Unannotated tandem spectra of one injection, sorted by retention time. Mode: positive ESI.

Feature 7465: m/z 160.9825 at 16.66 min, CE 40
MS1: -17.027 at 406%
92.0827 : 100, 120.0555 : 92, 156.8442 : 53

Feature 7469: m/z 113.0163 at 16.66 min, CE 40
98.0073 : 100, 89.0018 : 53, 99.0061 : 24, 90.0005 : 16, 108.0117 : 11
54.9214 : 11, 75.0598 : 10

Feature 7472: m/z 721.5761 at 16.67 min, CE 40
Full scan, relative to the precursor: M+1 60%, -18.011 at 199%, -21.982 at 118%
721.5728 : 100, 184.0733 : 60, 86.0966 : 49, 397.2736 : 42, 124.9996 : 13
409.2822 : 13, 182.0028 : 11, 78.0882 : 9, 144.9026 : 8

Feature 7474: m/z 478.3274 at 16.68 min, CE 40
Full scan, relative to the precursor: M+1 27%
86.0967 : 100, 478.3259 : 97, 125.0002 : 29, 163.0145 : 20, 302.8317 : 13

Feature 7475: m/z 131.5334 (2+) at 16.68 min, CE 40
97.0096 : 100, 88.0041 : 59, 99.5121 : 25, 98.0070 : 25, 115.9638 : 20
108.5174 : 15, 133.9745 : 15, 106.0146 : 15, 89.0018 : 12, 116.9718 : 9
100.5100 : 5, 138.9798 : 5, 97.5112 : 5, 117.9595 : 5, 109.5153 : 4
107.0122 : 4, 111.0203 : 4

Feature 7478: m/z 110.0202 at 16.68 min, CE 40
97.0095 : 100, 88.0039 : 91, 87.0040 : 84, 96.0099 : 19, 106.0146 : 13
70.0991 : 12, 84.0028 : 11, 59.0108 : 11, 74.9364 : 11, 54.9917 : 10

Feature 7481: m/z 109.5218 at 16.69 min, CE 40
87.0039 : 100, 96.0095 : 26, 74.9977 : 22, 98.0135 : 16, 84.0025 : 13
69.0449 : 9, 71.9404 : 7, 77.9987 : 6, 72.9371 : 3

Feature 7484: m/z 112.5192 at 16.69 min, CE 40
98.0072 : 100, 89.0019 : 84, 59.1914 : 10, 65.2225 : 10, 63.5710 : 9

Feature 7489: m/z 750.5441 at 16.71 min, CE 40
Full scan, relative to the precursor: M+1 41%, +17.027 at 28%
67.0546 : 100, 81.0699 : 97, 79.0542 : 77, 387.2892 : 72, 91.0541 : 53
361.2745 : 51, 95.0856 : 45, 93.0700 : 44, 405.0886 : 44, 201.0757 : 42
127.8787 : 41

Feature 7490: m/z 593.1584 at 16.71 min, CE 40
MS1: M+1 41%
91.0575 : 100, 355.0681 : 31, 555.7345 : 24, 284.1438 : 20, 349.3042 : 18
327.8665 : 16, 149.8177 : 16, 120.9927 : 15, 125.8316 : 15

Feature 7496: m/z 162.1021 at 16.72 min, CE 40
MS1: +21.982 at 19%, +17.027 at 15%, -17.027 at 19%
162.1014 : 100, 132.9901 : 28, 121.0508 : 18, 120.0558 : 17, 80.9845 : 12
51.8965 : 12

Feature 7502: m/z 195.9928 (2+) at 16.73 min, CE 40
125.9642 : 100, 155.9742 : 95, 51.9404 : 45, 178.9910 : 44, 149.9615 : 44
68.9427 : 37, 143.9740 : 36, 72.9371 : 29, 102.9482 : 28, 90.9477 : 28
144.9821 : 25, 85.9450 : 24, 113.9629 : 21, 222.9937 : 21, 285.1419 : 21
205.0819 : 21, 62.1963 : 21, 114.3500 : 21

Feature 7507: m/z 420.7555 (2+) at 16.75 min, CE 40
86.0965 : 100, 184.0733 : 42, 163.0154 : 41, 92.0834 : 22, 124.9993 : 21
478.3251 : 20, 71.0730 : 20, 131.0002 : 15, 203.0213 : 14, 191.6462 : 13
347.8309 : 12, 71.0858 : 12, 206.9679 : 12, 396.2273 : 12, 189.0040 : 12
60.8811 : 11, 181.7018 : 11, 67.0542 : 11

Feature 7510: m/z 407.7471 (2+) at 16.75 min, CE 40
86.0966 : 100, 184.0734 : 83, 478.3294 : 18, 92.0835 : 17, 124.9997 : 15
189.0052 : 14, 264.2676 : 13, 131.0003 : 12, 393.7558 : 10, 95.0856 : 10
299.4360 : 9, 71.0734 : 9, 67.0545 : 9, 263.0289 : 9, 119.4840 : 9
338.1772 : 9, 77.7637 : 8, 57.0704 : 8

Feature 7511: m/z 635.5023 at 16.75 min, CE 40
635.5005 : 100, 407.3378 : 21, 224.5354 : 20, 114.1639 : 20, 55.1792 : 19
66.1419 : 17

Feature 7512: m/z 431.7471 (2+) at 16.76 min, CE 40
165.0910 : 100, 86.0964 : 74, 166.0940 : 42, 184.0734 : 32, 478.3264 : 21
124.9998 : 20, 119.0854 : 19, 164.0834 : 18, 67.0543 : 17, 71.0730 : 17
163.0152 : 15, 502.3259 : 9, 140.9848 : 9, 83.0857 : 8, 479.3293 : 8
154.9997 : 8, 69.0699 : 8, 91.0540 : 7

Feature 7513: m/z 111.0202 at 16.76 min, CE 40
97.0095 : 100, 88.0040 : 83, 99.6807 : 12, 57.7401 : 12, 91.4608 : 11
88.3578 : 10, 95.5043 : 10

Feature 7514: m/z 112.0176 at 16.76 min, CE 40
97.0096 : 100, 98.0072 : 35, 88.0040 : 30, 89.0015 : 22

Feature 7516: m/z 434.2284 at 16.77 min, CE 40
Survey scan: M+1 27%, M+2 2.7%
77.0417 : 100, 93.0368 : 61, 91.0576 : 53, 79.0210 : 36, 59.0314 : 24
61.0108 : 23, 86.0966 : 22, 75.0263 : 19, 411.2124 : 16, 105.0730 : 10
73.0469 : 10, 95.0158 : 9, 100.0576 : 9, 184.0731 : 9, 434.2293 : 5
77.0055 : 4, 114.0731 : 4, 124.9997 : 3

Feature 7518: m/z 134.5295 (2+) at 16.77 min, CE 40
99.0059 : 100, 90.0007 : 61, 100.0058 : 51, 101.5085 : 30, 91.0007 : 29
119.9573 : 18, 110.5137 : 18, 102.5086 : 17, 137.9676 : 16, 108.0114 : 13
120.9649 : 11, 121.9570 : 9, 113.0168 : 9, 109.0110 : 8, 111.5138 : 8
99.5074 : 7, 139.9668 : 7, 94.0400 : 6

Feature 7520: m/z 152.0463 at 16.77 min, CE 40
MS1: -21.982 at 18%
88.0040 : 100, 97.0095 : 99, 115.9638 : 28, 98.0072 : 26, 111.0201 : 25
89.0020 : 24, 133.9744 : 18, 116.9718 : 11, 106.0146 : 9, 112.0177 : 7
78.9987 : 7, 117.9593 : 6, 138.9797 : 6, 100.0142 : 5, 135.9696 : 4

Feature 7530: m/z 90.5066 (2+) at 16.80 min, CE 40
92.0820 : 100, 50.0791 : 81, 70.8158 : 73, 60.0918 : 68

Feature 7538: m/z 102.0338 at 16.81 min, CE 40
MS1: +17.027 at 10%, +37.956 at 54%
60.0447 : 100, 59.0607 : 16, 61.0398 : 6, 61.0479 : 5

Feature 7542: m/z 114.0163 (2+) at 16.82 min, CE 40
74.0600 : 100, 90.0008 : 60, 99.0060 : 57, 71.0291 : 56, 91.0009 : 39
123.9642 : 17, 60.0448 : 12, 121.9661 : 12, 100.0058 : 12, 80.0346 : 12
163.3641 : 12, 102.5084 : 12, 119.9578 : 12, 89.4203 : 11, 56.0496 : 11
108.9336 : 10, 63.3534 : 10, 127.5355 : 10

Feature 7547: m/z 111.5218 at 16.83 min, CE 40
97.0095 : 100, 88.0043 : 88, 98.0073 : 24, 89.0021 : 19, 84.9463 : 10

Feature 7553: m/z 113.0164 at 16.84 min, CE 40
98.0074 : 100, 99.0060 : 34, 89.0019 : 19, 71.0603 : 18

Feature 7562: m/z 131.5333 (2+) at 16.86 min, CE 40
97.0096 : 100, 88.0041 : 62, 99.5121 : 33, 98.0072 : 26, 115.9638 : 21
108.5174 : 18, 106.0146 : 15, 133.9745 : 15, 89.0021 : 14, 116.9720 : 8
100.5099 : 7, 138.9797 : 5, 117.9593 : 5, 97.5113 : 4, 109.5151 : 4
135.9697 : 4, 111.0202 : 4, 107.0123 : 4

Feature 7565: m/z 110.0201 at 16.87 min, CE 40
87.0039 : 100, 97.0095 : 75, 88.0043 : 62, 96.0094 : 24, 74.9978 : 18
98.0136 : 17, 69.0448 : 16, 84.0030 : 12, 106.0146 : 5, 71.9402 : 5
93.0445 : 4, 90.9477 : 3

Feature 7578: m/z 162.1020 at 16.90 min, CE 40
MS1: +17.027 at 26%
162.1019 : 100, 132.9907 : 35, 58.0543 : 9, 66.0690 : 9

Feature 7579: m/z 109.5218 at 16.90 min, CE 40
87.0039 : 100, 74.9979 : 22, 96.0093 : 22, 98.0137 : 20, 69.0449 : 12
84.0030 : 11, 86.0063 : 5, 71.9405 : 4, 72.9370 : 3, 77.9991 : 3

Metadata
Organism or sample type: Canis lupus familiaris
Instrument: Thermo Q Exactive Orbitrap
Sample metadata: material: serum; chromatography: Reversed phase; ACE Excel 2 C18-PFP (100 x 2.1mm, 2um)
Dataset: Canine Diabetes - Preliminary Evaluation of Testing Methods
